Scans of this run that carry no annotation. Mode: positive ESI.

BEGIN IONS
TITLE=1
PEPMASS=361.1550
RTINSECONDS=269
84.0451 35
86.0995 32
96.0459 21
121.0633 37
135.0552 27
149.0273 100
156.0737 35
160.0422 25
164.0983 22
164.1081 26
207.0632 76
213.0906 28
229.0554 26
235.1196 42
262.1440 28
263.1562 25
270.1734 26
273.1678 24
280.1541 25
280.1647 24
289.1699 44
300.0907 41
302.1300 25
303.1761 52
303.1923 69
315.1747 34
327.1635 33
344.2366 28
END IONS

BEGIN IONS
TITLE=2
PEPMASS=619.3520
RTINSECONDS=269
121.0637 36
152.0417 17
169.0689 21
181.0514 22
200.1100 17
202.1472 36
259.0700 20
296.1429 15
297.1198 44
335.0927 24
335.1731 18
336.1960 20
339.0767 22
351.0832 19
368.1422 17
406.0524 21
418.1577 19
426.1684 29
449.2357 19
453.2551 18
461.0226 16
470.2758 45
496.2151 31
504.7303 17
505.2044 17
543.0898 23
588.8311 20
602.2712 100
END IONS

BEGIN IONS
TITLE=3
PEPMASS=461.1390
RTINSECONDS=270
114.0895 9
121.0726 12
140.0435 10
171.0616 9
171.0706 19
177.0612 13
179.0285 15
179.0367 21
206.1441 13
207.0667 13
215.0537 31
229.0421 14
229.0659 61
269.1010 100
285.1808 14
287.1098 14
301.1007 22
329.1075 10
331.1341 14
334.2108 12
357.1058 22
357.1297 28
371.2511 13
385.1189 13
402.2111 10
420.0211 14
443.2313 14
444.3277 9
END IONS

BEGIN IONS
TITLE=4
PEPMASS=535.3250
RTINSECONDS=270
121.0725 92
140.0465 62
158.0528 39
183.1214 67
183.1619 45
207.0621 74
225.1483 37
249.1188 55
292.1112 39
320.1252 88
320.1964 37
353.0972 41
379.1428 38
379.1854 38
389.1725 72
392.1425 57
421.1189 74
442.0397 70
443.1836 41
445.1373 64
450.1529 43
461.8309 100
463.8270 57
474.2065 49
499.3444 42
508.1671 86
519.2100 46
522.3168 39
END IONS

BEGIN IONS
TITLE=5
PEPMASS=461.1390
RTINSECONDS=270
131.0633 27
149.0233 63
171.0662 42
179.0311 93
193.0490 74
207.0621 50
215.0576 60
215.0713 32
220.1892 25
229.0490 33
229.0651 93
229.0787 100
235.1591 25
269.0769 26
269.0948 31
269.1070 72
270.1046 35
276.7252 30
316.2068 25
325.1453 32
336.2665 25
357.1184 46
357.1316 71
380.1608 30
385.0700 41
402.2290 35
444.1437 36
453.8618 27
END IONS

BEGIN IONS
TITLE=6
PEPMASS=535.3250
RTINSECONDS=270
104.1146 43
112.1101 54
112.1172 84
121.0630 47
196.1778 41
207.0719 63
207.1481 51
225.1569 55
234.1219 36
235.0753 41
237.1141 45
258.1761 43
268.1031 46
289.1389 46
313.0935 43
330.0763 49
331.1245 62
338.8398 54
378.2089 51
424.3492 43
437.2018 100
447.1530 66
453.2152 62
490.1210 66
496.8052 39
514.7303 57
517.0724 43
517.2405 50
END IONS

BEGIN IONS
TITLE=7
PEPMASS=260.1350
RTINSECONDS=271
91.0569 7
96.0862 4
103.0542 4
105.0687 6
117.0550 5
119.0515 9
121.0676 7
132.9081 5
133.0655 4
134.0671 5
136.1177 8
137.0656 8
146.0349 21
146.0472 5
146.0626 12
160.0417 7
161.0609 59
162.0557 7
163.0641 7
164.0768 4
170.0688 5
178.0896 100
179.0918 9
215.0962 4
217.0588 5
217.0966 6
232.0996 8
243.2060 7
END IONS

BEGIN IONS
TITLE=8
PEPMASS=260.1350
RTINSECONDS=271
80.0594 7
91.0576 6
103.9939 14
105.0725 6
108.0820 7
118.0650 8
123.0420 6
127.0602 6
136.9366 6
144.0852 9
146.0355 33
146.0490 6
146.0599 20
147.0059 14
149.1024 6
160.0532 21
161.0622 74
161.1572 15
162.0508 12
162.0638 9
177.0947 8
178.0876 100
189.0793 6
190.1591 12
197.0496 7
201.0537 13
202.9904 7
250.1775 5
END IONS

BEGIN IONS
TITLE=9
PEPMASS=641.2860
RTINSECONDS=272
117.0427 43
147.0773 36
147.0933 33
157.0504 63
212.0690 100
232.1435 34
336.1562 36
345.3130 33
373.4281 33
426.2102 50
442.7848 86
457.1888 53
466.2224 33
481.2688 54
501.7315 33
513.1055 36
523.4974 36
525.1868 34
554.1204 49
555.1851 45
570.1050 76
597.1220 51
598.2774 39
606.4352 46
624.2355 38
631.2722 34
632.7241 86
633.3235 95
END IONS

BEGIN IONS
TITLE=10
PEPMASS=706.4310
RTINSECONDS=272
103.0550 2
136.0811 2
157.1114 4
177.0614 2
214.1510 2
369.0826 1
414.1205 2
416.0718 1
427.1436 2
460.1542 2
487.7529 2
526.2048 2
545.3168 1
550.7493 2
582.2463 1
608.3531 1
631.2969 2
646.4202 2
647.2990 1
652.2118 1
661.1527 1
662.4901 2
671.1307 2
689.2969 3
698.3450 2
700.6896 2
702.0101 2
706.4406 100
END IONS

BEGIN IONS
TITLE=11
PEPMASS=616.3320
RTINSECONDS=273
141.0589 46
179.1240 40
196.1339 90
207.0795 99
208.0814 81
235.0826 32
249.1196 37
297.0575 31
311.1694 63
323.1051 70
324.1136 54
380.8243 31
402.7298 60
448.8126 51
460.1476 41
522.1212 44
524.0829 40
536.7095 42
554.2298 53
555.2310 31
558.6002 63
571.3293 100
573.2415 31
577.4109 58
598.2402 46
599.2408 82
599.2759 58
599.4097 49
END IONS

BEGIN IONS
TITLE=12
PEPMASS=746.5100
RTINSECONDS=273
161.0098 1
178.1337 3
189.0329 2
214.1445 2
258.0822 2
340.1476 3
340.2735 2
403.2193 3
418.0953 2
442.7608 3
458.1676 2
464.2316 2
514.2146 2
548.0770 2
598.2499 2
636.1283 2
647.2084 5
677.9698 2
679.3373 3
692.1981 2
692.6180 2
707.1903 2
718.7756 6
723.9102 3
728.7404 2
736.1895 2
737.3071 5
746.5201 100
END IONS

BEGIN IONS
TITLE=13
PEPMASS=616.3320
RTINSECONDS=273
138.0658 31
139.0663 21
192.1521 66
232.1435 38
266.0981 23
273.0843 23
307.1801 24
323.0919 100
324.0984 47
341.0970 30
341.1485 29
367.0815 36
383.1151 42
396.1126 50
428.6749 29
441.3454 23
452.9886 31
454.0312 29
471.2044 73
475.0173 32
484.2628 63
488.2308 21
493.2645 21
516.7336 25
555.3035 25
583.2231 35
599.2175 34
599.2750 26
END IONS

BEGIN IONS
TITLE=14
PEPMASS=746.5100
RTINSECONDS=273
166.0836 2
179.1228 3
180.0694 2
202.1198 2
210.1558 2
245.0537 2
254.0817 3
336.0889 2
338.0856 2
376.2170 5
407.0343 2
422.1772 2
426.7489 2
458.6581 2
477.7318 3
481.0920 2
484.2878 3
528.5260 2
547.2509 2
578.1669 2
597.2482 2
642.1653 2
665.0684 2
678.2571 2
708.6743 2
728.0715 2
733.3026 2
746.5172 100
END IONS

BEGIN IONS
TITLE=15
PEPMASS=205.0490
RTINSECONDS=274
109.0088 3
109.0162 3
123.0557 2
123.1020 2
135.0137 1
136.0215 20
136.0275 9
136.0631 1
137.0263 2
149.0213 3
149.0334 3
150.0379 2
151.0351 9
151.0471 2
151.0578 2
155.0904 1
159.0585 1
160.0970 1
163.0333 100
163.0602 1
164.0354 4
164.0477 5
175.0353 2
178.0671 2
203.0619 14
203.0766 2
END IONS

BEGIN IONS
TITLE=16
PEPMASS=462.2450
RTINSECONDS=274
81.0752 39
113.9835 50
114.0937 43
121.0299 33
128.0704 32
193.1033 62
207.0699 30
220.1863 43
222.1380 39
228.1614 91
284.1961 30
310.1463 30
316.1117 74
317.7752 53
321.9997 42
326.2908 48
333.2631 100
333.2721 41
333.7838 88
337.2644 65
344.1521 34
351.0441 47
358.7433 96
363.1198 39
389.8048 41
390.3022 48
452.3798 43
460.1357 33
END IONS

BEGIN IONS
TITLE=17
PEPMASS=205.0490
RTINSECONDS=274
77.0415 1
83.0030 2
92.0508 2
104.9576 1
109.0116 3
117.0721 2
121.0295 3
123.0976 3
124.0212 3
131.0861 1
136.0204 26
136.0280 10
137.0306 2
145.0990 1
147.0734 1
149.0281 2
149.1036 2
151.0314 14
162.0453 1
163.0110 1
163.0320 100
163.0410 32
164.0380 7
164.0693 1
165.0671 2
175.0360 2
191.1307 2
203.0657 29
END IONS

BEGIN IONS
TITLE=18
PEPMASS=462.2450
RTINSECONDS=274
89.0638 46
114.0895 58
114.0957 33
135.0414 30
196.1830 84
204.0798 51
208.0688 40
227.1489 29
258.1290 35
269.0369 40
275.1345 31
280.0362 67
283.7283 38
307.1292 35
313.0693 31
323.2617 38
333.7746 50
339.1432 35
342.2922 69
389.8141 100
390.3099 57
400.1138 35
403.1936 41
437.3288 32
444.2615 68
445.1028 73
445.2892 97
456.3914 42
END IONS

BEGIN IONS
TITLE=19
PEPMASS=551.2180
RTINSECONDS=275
134.0600 18
149.0295 5
151.0414 4
165.0555 6
179.1189 100
180.1209 10
201.0570 5
203.0722 4
214.1451 5
219.0700 9
231.0598 4
293.2296 4
327.6902 4
354.2687 4
390.2253 4
401.1721 5
403.2215 4
416.2599 3
431.1636 5
457.1516 6
472.8644 5
491.1711 5
509.1486 4
533.1028 12
533.3906 4
534.3134 6
545.2579 4
551.2222 35
END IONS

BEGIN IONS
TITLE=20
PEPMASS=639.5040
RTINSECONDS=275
179.1105 4
179.1194 5
201.0475 5
202.0942 4
229.0859 9
256.1889 4
311.1967 5
341.1522 5
347.1112 5
349.1084 5
352.1896 4
384.1992 8
395.1577 6
398.1919 8
402.1805 4
407.1255 4
425.1427 4
426.3164 4
475.2031 5
482.1837 7
532.1821 4
576.1854 4
584.2189 4
603.2883 4
622.2313 12
622.2681 6
622.3486 4
639.5061 100
END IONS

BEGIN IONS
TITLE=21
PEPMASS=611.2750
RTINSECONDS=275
74.0608 38
85.0324 54
119.0838 49
142.1325 41
250.1486 47
262.0927 44
272.0928 90
301.1176 41
324.2409 40
335.1479 59
370.0955 41
374.1397 78
383.1205 46
388.2009 46
400.1140 40
420.1338 50
430.1005 41
436.1053 46
442.9707 41
514.2890 41
521.1127 63
537.6112 40
549.2548 41
565.2468 50
566.7690 54
593.2601 53
594.2141 41
594.3248 100
END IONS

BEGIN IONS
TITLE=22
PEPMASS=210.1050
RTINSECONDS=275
80.0610 25
82.0755 19
83.0539 19
83.0847 20
101.0470 82
105.0718 82
106.0748 31
107.0721 22
107.0863 40
114.1002 26
116.0530 23
117.1403 31
118.0441 31
120.0056 25
120.0803 21
121.0361 56
121.0983 25
125.9892 20
142.0452 22
149.0871 38
152.0609 28
153.0678 21
154.0705 25
180.0896 29
181.0733 21
195.0898 43
195.1052 100
196.0484 38
END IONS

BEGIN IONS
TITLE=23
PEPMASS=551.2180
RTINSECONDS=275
114.0941 2
134.0593 10
137.0624 6
139.0399 3
172.0651 3
175.0746 4
179.1201 100
180.1243 4
190.1361 3
207.0632 2
207.0755 8
207.1450 3
231.0711 4
232.0775 2
244.2070 2
249.0624 2
271.1094 8
279.2170 2
310.2476 4
322.1014 2
365.0716 4
371.1103 2
380.0995 2
403.1955 3
438.2816 2
443.1305 3
466.7978 2
529.3691 4
END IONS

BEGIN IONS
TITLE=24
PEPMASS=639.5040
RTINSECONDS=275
173.0994 42
195.1248 18
208.0362 22
211.1561 30
213.0408 18
213.1993 18
242.1892 24
250.0795 20
276.1310 53
351.1795 24
379.0361 21
422.1794 22
425.7281 24
442.1340 21
443.1762 18
494.0595 26
500.2746 18
504.1510 26
510.9161 28
523.2739 18
542.3267 25
588.2933 45
607.3065 19
616.2138 100
621.2784 29
622.4791 58
623.2762 22
631.2077 21
END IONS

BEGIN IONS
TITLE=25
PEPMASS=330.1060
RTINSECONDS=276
91.0549 6
100.1156 18
117.0730 14
135.0855 17
137.0689 6
150.9498 7
166.0660 8
182.1016 7
183.0579 6
198.0691 8
204.1266 7
226.0608 34
226.0744 13
235.0505 7
248.1445 11
253.0460 9
253.0581 12
255.0321 35
265.2334 7
267.1537 12
270.0514 6
285.0761 100
285.0888 56
286.0641 8
286.0799 33
311.2496 6
312.1605 8
314.1475 8
END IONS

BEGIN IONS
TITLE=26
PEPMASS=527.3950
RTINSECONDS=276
96.0837 35
112.1162 40
146.0676 51
166.1055 85
183.1216 43
194.0524 37
213.1167 41
217.1140 59
228.1599 100
278.1228 29
279.1008 34
301.1281 30
323.1057 46
327.2915 44
348.3079 38
354.2092 42
373.0393 39
430.0680 44
440.3907 47
440.8224 31
456.7390 48
471.1750 44
481.1031 54
481.2295 59
481.2556 29
482.1295 33
490.8094 37
510.1483 48
END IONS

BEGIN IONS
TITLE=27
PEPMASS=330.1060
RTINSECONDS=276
91.0513 11
132.0807 8
139.0821 9
142.0788 8
149.0309 7
166.0647 8
169.0896 12
170.0647 5
181.0617 7
193.1069 9
212.0857 9
229.0996 8
239.0775 13
243.0769 9
248.1000 6
248.1487 11
249.1299 16
253.0452 27
253.0568 6
255.0330 10
267.0609 8
267.1868 10
270.0500 15
284.1152 10
284.1303 15
285.0776 100
285.0882 35
286.0816 7
END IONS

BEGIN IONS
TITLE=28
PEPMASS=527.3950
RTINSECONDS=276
73.0370 88
121.0667 56
129.1059 26
192.1360 26
202.1099 44
210.1454 47
255.2144 33
260.2810 31
280.1076 57
286.1467 30
289.1465 26
355.0793 42
355.1335 32
362.1905 33
374.2212 30
380.7032 79
391.1750 36
419.9272 33
445.1571 29
445.2384 31
446.2005 36
447.0671 29
449.2925 38
469.1343 27
481.2278 100
483.0287 30
491.4120 29
509.2697 46
END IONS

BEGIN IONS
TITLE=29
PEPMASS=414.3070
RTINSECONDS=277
100.0823 30
100.1133 91
114.0890 22
114.0972 62
116.0734 25
135.0499 23
140.0071 23
149.0277 59
166.1227 41
183.1502 21
196.1428 27
196.1687 44
213.1989 36
230.2257 51
251.1083 41
265.2302 73
266.2095 39
266.2261 35
283.2345 46
301.2436 69
301.2578 78
378.2780 32
378.3046 38
378.3259 37
396.3163 47
396.3311 94
397.3097 100
397.3368 42
END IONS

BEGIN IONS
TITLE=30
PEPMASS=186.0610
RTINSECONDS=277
63.9368 11
83.0545 9
91.0594 7
92.0451 7
92.0604 8
100.9341 7
104.0299 8
104.0534 7
104.9994 6
115.0501 6
117.0700 7
128.0611 8
141.0629 6
141.0702 8
142.0698 14
143.0741 100
144.0603 8
154.0688 7
156.0797 7
157.0874 20
158.0904 27
158.1055 13
159.1046 7
167.0771 8
167.0853 18
169.0998 8
170.1081 11
172.0507 7
END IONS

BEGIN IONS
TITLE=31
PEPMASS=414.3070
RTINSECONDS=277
100.1077 17
100.1147 48
114.0958 71
115.0938 14
127.0811 27
129.0745 21
149.0182 13
149.0297 45
184.1279 14
205.1854 13
213.1979 54
230.2237 15
250.1122 18
260.1655 14
265.2228 34
266.2296 30
268.1945 14
283.2343 29
301.2491 100
302.2500 36
302.2604 22
332.1581 18
333.1471 15
378.3121 88
379.3171 30
396.3259 41
397.3076 79
414.3115 22
END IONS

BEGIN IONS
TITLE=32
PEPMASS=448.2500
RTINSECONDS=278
70.0751 49
112.1227 86
114.0922 92
149.0299 51
152.0374 55
159.0807 55
168.0323 59
172.0675 65
222.1510 75
243.1156 59
244.2036 55
252.1424 61
259.0560 51
259.1601 59
273.1765 51
274.0465 78
290.1813 53
329.1662 100
341.0180 55
348.2354 65
383.2072 51
404.1555 65
404.2945 75
405.2225 51
405.2635 65
412.2901 55
417.1160 82
436.3320 65
END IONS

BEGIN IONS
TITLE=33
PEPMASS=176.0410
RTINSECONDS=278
67.0527 2
77.0399 2
78.0407 2
79.0610 4
79.9894 2
89.0381 14
90.0472 2
91.0576 7
114.0356 2
115.0420 28
116.0442 2
116.0526 2
117.0306 3
128.0507 5
128.0600 3
129.0656 2
130.0280 9
130.0358 5
130.0665 3
131.0516 2
133.0470 5
140.9883 6
142.8839 3
143.0380 100
158.0604 47
159.0666 4
161.0466 6
167.0755 2
END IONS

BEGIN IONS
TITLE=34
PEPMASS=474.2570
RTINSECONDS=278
87.0448 100
99.0822 30
133.0827 28
133.0942 21
134.0403 20
160.1028 52
177.1104 31
183.9839 18
222.0746 38
237.0117 34
241.2367 23
253.0711 25
269.7184 19
276.0910 19
319.1362 19
345.2685 21
393.0578 27
399.1115 27
401.1599 31
403.1332 31
415.1419 19
417.1067 25
426.1904 46
431.1090 20
439.2302 20
457.1880 27
458.1406 23
465.3330 65
END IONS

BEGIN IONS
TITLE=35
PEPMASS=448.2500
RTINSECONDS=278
100.1095 35
111.0540 33
128.0718 33
191.0764 41
195.1983 100
207.0698 49
218.0502 77
233.1144 46
235.0310 44
243.9951 33
247.0574 50
260.1391 54
274.0363 61
295.1237 36
311.0808 46
323.1046 35
329.0387 36
348.2355 85
365.9572 33
376.2159 35
382.1633 36
395.1608 36
407.0453 35
419.2754 53
430.2873 69
431.1486 33
431.2933 53
435.3932 53
END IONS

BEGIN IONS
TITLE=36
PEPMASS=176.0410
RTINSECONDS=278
72.9933 9
89.0393 19
91.0522 5
103.0613 9
104.0519 5
105.0382 8
106.0688 5
114.0332 6
115.0303 5
115.0410 24
115.0488 14
116.0517 20
117.0525 5
117.0638 6
119.0447 12
130.0275 30
130.0410 6
130.0617 23
131.0897 13
133.0604 18
137.0440 5
143.0151 5
143.0358 100
144.0423 5
145.0439 5
148.1187 6
158.0608 51
160.0438 11
END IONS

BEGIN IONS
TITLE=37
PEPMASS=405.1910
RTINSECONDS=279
128.0763 62
154.1371 56
163.0813 22
191.0044 26
203.0358 22
207.0624 35
209.1594 30
232.1070 20
234.1599 18
235.0672 34
259.1129 18
266.1035 20
270.0797 18
278.1624 20
279.0426 20
289.1414 20
292.1483 24
309.1183 19
317.1160 28
323.1122 21
333.1889 83
344.6676 21
345.9880 28
347.1396 72
347.2003 92
347.2187 100
364.0645 26
365.2031 49
END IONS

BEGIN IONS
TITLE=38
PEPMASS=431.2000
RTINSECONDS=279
97.0852 68
130.0979 72
144.0714 55
147.0501 68
175.1496 70
183.0656 78
201.0759 54
231.0751 62
231.1038 55
252.2358 72
254.0835 43
261.1323 67
264.0331 58
300.0951 57
301.1125 86
320.0741 49
331.1376 86
331.1606 55
335.3383 88
335.6956 100
336.0271 57
361.1166 55
367.7742 54
396.2237 57
396.2465 52
396.2599 72
414.2728 71
414.3133 61
END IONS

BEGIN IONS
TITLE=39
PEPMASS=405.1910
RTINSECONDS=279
79.0548 20
83.0902 26
105.0346 43
154.0948 32
167.1151 20
196.1801 36
197.0963 60
199.1776 25
207.0661 19
213.1659 23
220.9826 24
236.1278 20
264.1164 20
268.2106 20
276.7306 34
285.0771 21
288.0709 56
305.7248 22
323.1430 67
324.0867 30
324.1327 26
333.1952 100
343.0730 20
347.1575 50
347.2079 70
348.1608 28
360.1437 28
366.9384 29
END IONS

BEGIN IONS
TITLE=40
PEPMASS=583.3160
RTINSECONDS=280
146.0680 4
190.1277 3
206.1192 3
229.1500 2
268.0734 2
280.9866 4
302.0675 3
305.1029 100
306.1050 23
326.2275 2
337.2306 3
352.0942 3
353.0862 2
377.1272 3
387.2158 3
389.9643 3
444.1295 3
452.2932 3
458.2077 3
484.1910 3
518.8259 4
521.2046 4
529.1501 6
537.1982 5
542.0535 3
565.2761 3
573.1754 3
575.0966 3
END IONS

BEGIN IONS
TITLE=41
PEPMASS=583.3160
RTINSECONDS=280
85.0301 2
187.1281 3
201.0531 2
218.1098 2
221.0752 2
294.9938 2
301.0749 2
304.1320 3
305.1009 100
306.1090 6
314.2426 4
391.1677 2
422.0800 2
444.1501 2
466.2292 2
470.8128 3
472.8456 3
502.1628 3
508.2313 4
522.2274 2
540.2194 3
548.2863 2
557.2722 3
564.5663 2
565.2793 3
565.3033 3
566.1021 3
577.2802 3
END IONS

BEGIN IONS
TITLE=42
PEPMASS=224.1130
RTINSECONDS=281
97.9700 26
100.9329 8
101.9493 5
105.0718 11
116.0605 5
120.0848 5
130.0661 6
131.0735 6
137.9706 5
142.9050 8
177.0752 5
179.1091 5
181.0797 5
182.0939 7
183.1088 11
183.1196 7
196.1146 100
197.1159 15
208.1110 5
222.1285 9
END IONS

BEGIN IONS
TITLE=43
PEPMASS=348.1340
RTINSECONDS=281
100.0830 9
100.1156 11
106.9530 11
112.0768 12
113.0297 10
117.0731 11
119.0892 7
121.0654 11
157.0365 8
160.0496 7
176.0881 11
192.1017 12
204.9862 13
221.1355 10
223.1550 9
231.8645 12
237.0582 8
248.1665 7
255.0452 7
267.0535 14
272.1068 7
291.1084 16
291.1257 100
314.1484 10
324.1358 8
330.0527 7
330.2072 11
339.2324 13
END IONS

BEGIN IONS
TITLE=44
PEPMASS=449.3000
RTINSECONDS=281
84.0821 32
86.0940 21
127.0715 13
129.0994 51
129.1061 23
155.0899 11
157.1361 13
176.0110 15
185.1248 32
185.1369 13
201.1065 12
204.1052 12
221.0827 13
228.1740 13
235.1238 11
242.1818 20
242.1934 32
268.1500 15
272.1917 21
320.0542 15
334.7701 20
341.2569 14
349.2845 11
366.1922 12
369.7827 23
370.2744 21
408.2049 14
449.3009 100
END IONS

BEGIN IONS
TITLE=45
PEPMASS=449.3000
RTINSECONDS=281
84.0826 36
86.0937 25
129.1029 100
130.1081 20
149.0215 10
157.1344 24
158.1519 14
193.0184 10
208.1398 11
229.0675 17
242.1912 21
250.0652 12
252.1730 15
279.2019 16
283.2019 30
287.0860 11
294.1093 17
301.1979 13
313.0842 13
324.2509 12
331.2060 11
359.2176 11
370.2596 13
390.1764 12
403.2210 20
404.1811 10
405.2291 11
433.2102 10
END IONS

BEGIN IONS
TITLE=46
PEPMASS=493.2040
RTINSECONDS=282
86.0235 37
114.0979 34
137.0797 29
139.0778 32
161.1344 26
196.0700 24
259.1823 57
263.0347 24
265.1216 100
277.0128 22
282.0372 21
304.1792 21
329.9485 32
331.1265 22
339.0673 33
341.2514 37
358.0682 23
389.2166 29
390.0857 25
390.6721 26
412.1010 21
420.2100 26
427.2867 24
435.2167 57
435.2334 66
452.7412 38
466.2928 37
475.1113 42
END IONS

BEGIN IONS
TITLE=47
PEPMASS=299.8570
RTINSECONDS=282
84.0858 10
84.9633 8
86.0940 9
121.0537 6
121.0683 47
129.1051 6
130.0429 5
130.0806 14
132.0721 6
137.0590 6
137.0806 7
149.0242 100
150.0974 14
162.0846 5
176.0359 6
180.1786 6
182.1579 8
188.1244 6
202.1000 7
203.0925 7
208.9315 5
211.0557 12
214.0560 5
219.1177 7
223.1524 5
233.0752 11
236.0746 6
257.2169 6
END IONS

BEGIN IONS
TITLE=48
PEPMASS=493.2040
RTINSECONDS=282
116.0717 20
133.1007 16
149.0225 28
171.1122 17
175.0076 17
197.1010 20
203.1580 16
228.7807 16
236.1756 17
261.9846 16
263.0268 42
264.0993 14
287.1237 37
309.0810 15
343.1501 17
361.8250 15
365.7479 55
368.2512 19
379.1354 25
389.7821 16
417.0660 15
422.1624 32
429.7870 16
434.1737 18
435.2186 100
476.3044 21
481.3222 43
485.3328 22
END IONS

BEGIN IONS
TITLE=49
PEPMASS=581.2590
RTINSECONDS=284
117.0770 12
125.0044 13
174.0323 9
187.1497 17
239.0804 11
242.2115 9
249.0387 16
251.1546 13
261.9982 12
265.1198 10
282.9957 15
296.1644 12
299.1071 20
299.1906 23
304.3348 11
305.0958 40
305.1085 100
321.0429 14
355.0851 11
374.0327 9
393.2067 10
405.7092 33
413.1880 12
500.8502 21
523.6846 20
543.1049 9
563.1348 10
563.3814 14
END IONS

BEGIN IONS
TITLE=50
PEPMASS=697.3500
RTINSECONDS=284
115.0381 57
132.0725 51
163.8942 55
367.0191 57
401.9470 65
406.2373 49
415.1627 63
417.0443 57
441.6900 92
443.1789 92
449.1615 69
457.5138 49
468.3038 73
497.1008 84
599.1504 59
612.6691 49
632.7411 59
641.3954 78
648.6949 67
649.2358 55
652.1560 71
652.9386 53
662.1461 100
666.8148 78
680.3696 61
680.4711 92
687.7613 100
688.2845 94
END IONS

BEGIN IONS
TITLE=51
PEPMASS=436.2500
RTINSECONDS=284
110.9724 9
115.0079 7
127.1051 12
149.0199 14
149.0334 20
166.1322 8
203.0485 9
207.0646 28
210.1709 11
213.0026 10
228.2038 12
255.0637 9
256.0694 16
256.0981 8
279.1043 18
299.2103 14
309.2176 8
314.0773 9
319.1630 12
320.1628 9
322.2497 100
324.1439 10
332.3598 8
375.0867 13
419.2546 11
420.1216 10
431.2020 12
436.2467 9
END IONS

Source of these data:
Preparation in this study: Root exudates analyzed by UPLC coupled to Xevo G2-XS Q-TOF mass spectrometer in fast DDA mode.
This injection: run type: pooled QC
Study: CoverCrop RootExudates LCMS/MS DDA
MassIVE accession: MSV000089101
